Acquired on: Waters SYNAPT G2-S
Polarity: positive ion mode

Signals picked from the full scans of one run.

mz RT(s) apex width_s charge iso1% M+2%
413.264 426 7.4e3 16 - - -
268.154 431 2.0e5 21 - - -
151.112 431 1.9e5 17 - - -
290.136 431 1.1e5 21 - - -
219.136 431 7.4e4 17 1 14 -
250.177 431 5.1e4 12 1 15 -
191.106 431 2.4e4 17 - - -
233.151 431 2.3e4 17 - - -
193.122 431 7.5e3 26 - - -
236.166 431 7.3e3 17 - - -
218.154 435 2.0e6 12 - - -
202.123 435 4.8e5 17 - - -
174.091 435 1.1e5 17 - - -
249.146 435 1.6e4 25 - - -
291.194 435 1.0e4 17 - - -
251.161 435 8.1e3 17 - - -
331.187 435 8.1e3 17 - - -
261.146 435 6.4e3 26 - - -
237.148 440 1.6e4 22 1 14 -
277.141 440 7.7e3 22 - - -
253.143 444 1.6e4 14 - - -
357.165 444 7.8e3 14 - - -
221.151 449 6.9e4 12 1 14 -
275.161 449 8.3e3 21 - - -
234.148 452 1.9e4 17 - - -
305.208 456 1.1e4 16 - - -
833.388 461 1.2e5 14 1 40 12
346.167 461 9.6e4 17 - - -
735.391 461 3.4e4 14 1 44 -
368.148 461 3.1e4 17 - - -
179.143 461 2.7e4 17 - - -
335.218 461 2.5e4 17 - - -
437.339 461 2.3e4 17 1 33 -
455.350 461 1.8e4 14 1 28 -
849.360 461 1.6e4 17 - - -
409.344 461 1.0e4 14 - - -
350.253 461 9.5e3 29 1 30 -
828.434 461 8.4e3 14 - - -
235.167 461 6.6e3 21 - - -
277.215 461 6.4e3 17 - - -
801.362 465 8.3e4 12 1 42 -
423.323 465 2.7e4 17 1 31 -
333.203 465 1.7e4 21 1 20 -
267.158 465 6.4e3 21 - - -
337.234 473 6.6e4 17 - - -
279.231 473 2.3e4 12 - - -
174.128 478 8.4e3 34 - - -
253.141 482 1.5e4 24 - - -
817.394 485 1.3e5 16 1 43 12
439.355 485 4.0e4 16 1 29 -
833.369 485 2.3e4 12 1 39 18
812.438 485 1.8e4 16 - - -
467.203 485 6.9e3 26 1 24 -
191.179 485 6.9e3 16 - - -
277.215 490 1.4e4 17 1 20 -
518.322 490 7.5e3 17 - - -
341.171 490 6.8e3 13 - - -
359.239 494 4.6e4 12 - - -
379.244 494 4.4e4 21 - - -
279.231 494 1.2e4 29 - - -
363.153 494 1.1e4 13 - - -
337.273 499 2.1e4 26 - - -
139.988 499 9.1e3 117 1 10 -
701.368 499 7.9e3 13 - - -
520.337 507 9.9e5 16 1 26 -
318.239 507 1.7e4 16 - - -
317.208 511 5.9e4 17 - - -
277.215 511 3.2e4 21 1 18 -
341.207 511 1.0e4 21 - - -
301.216 511 9.2e3 17 - - -
365.135 515 8.7e4 16 1 20 -
327.192 515 1.8e4 29 - - -
381.108 515 8.0e3 16 - - -
496.337 519 1.6e6 17 1 24 -
518.319 519 2.3e5 17 1 23 -
335.124 519 1.5e5 13 - - -
351.098 519 3.5e4 13 - - -
184.073 519 1.8e4 17 - - -
269.208 519 1.6e4 26 - - -
104.107 519 1.6e4 21 - - -
313.234 519 1.3e4 21 - - -
218.154 519 6.8e3 21 - - -
320.255 523 9.3e3 29 - - -
522.353 528 8.1e4 17 - - -
279.231 528 3.8e4 17 - - -
319.223 528 3.1e4 22 - - -
261.221 528 6.5e3 21 - - -
815.379 532 1.2e4 38 1 42 -
283.224 536 1.3e4 16 - - -
313.213 536 8.0e3 24 1 20 -
550.429 536 7.7e3 24 1 43 -
228.232 536 7.5e3 16 - - -
350.265 540 1.7e4 12 - - -
321.239 540 1.1e4 17 - - -
297.239 549 3.5e4 13 1 16 -
341.265 549 1.2e4 17 - - -
311.255 566 4.5e4 16 1 19 -
355.281 566 1.2e4 16 1 21 -
429.193 566 6.7e3 12 1 29 -
695.388 566 6.4e3 12 1 36 -
282.278 569 4.9e4 12 - - -
425.285 569 3.7e4 17 - - -
376.317 569 1.7e4 12 - - -
365.104 569 1.2e4 46 1 13 -
337.234 569 8.9e3 17 - - -
166.084 569 7.7e3 17 - - -
144.102 569 6.8e3 103 1 11 -
250.177 578 4.4e4 17 - - -
266.172 578 2.5e4 17 - - -
362.301 578 2.2e4 17 1 23 -
424.280 578 1.9e4 12 - - -
237.149 578 1.9e4 17 - - -
173.132 578 8.5e3 25 - - -
369.296 581 4.5e4 17 - - -
413.321 581 3.4e4 24 - - -
325.270 581 3.0e4 13 - - -
170.096 602 8.3e3 248 - - -
485.379 607 1.4e4 24 - - -
429.238 607 7.1e3 20 1 33 -
393.296 610 1.6e4 17 - - -
413.264 610 1.1e4 20 1 23 -
584.369 623 1.0e4 28 - - -
441.295 627 7.7e3 17 1 23 -
457.269 627 7.2e3 17 - - -
229.141 630 6.3e3 248 - - -
782.564 659 9.8e3 12 1 45 15
804.546 659 7.1e3 15 1 50 20
820.520 659 6.4e3 12 1 49 -
792.587 680 2.6e5 17 1 50 13
814.569 680 1.7e5 17 1 47 14
818.602 680 3.3e4 17 1 51 16
840.583 680 2.2e4 20 1 47 -
755.495 680 1.2e4 17 1 49 11
830.542 683 1.5e5 17 1 48 20
771.469 683 8.4e3 17 1 10 -
557.091 687 1.4e4 24 1 44 -
611.182 732 7.3e3 16 - - -
663.450 743 2.2e4 15 - - -
684.201 785 8.4e3 16 1 71 47
124.087 793 2.4e4 37 1 6 -
103.956 796 4.8e4 20 1 2 43
144.982 796 2.6e4 20 1 3 43
122.925 796 9.2e3 17 - - -
258.899 800 9.3e3 17 - - -
242.925 800 6.6e3 17 - - -
792.585 805 4.1e4 14 - - -
118.086 805 1.3e4 17 - - -
365.104 805 7.9e3 26 - - -
139.988 809 6.3e4 12 - - -
100.957 809 4.0e4 12 - - -
141.983 809 2.3e4 12 - - -
115.964 809 1.7e4 12 - - -
131.930 817 1.3e4 17 - - -
133.928 817 6.7e3 25 - - -
113.964 826 2.7e4 45 - - -
141.959 826 6.8e3 53 - - -
137.988 837 1.6e4 48 1 8 -
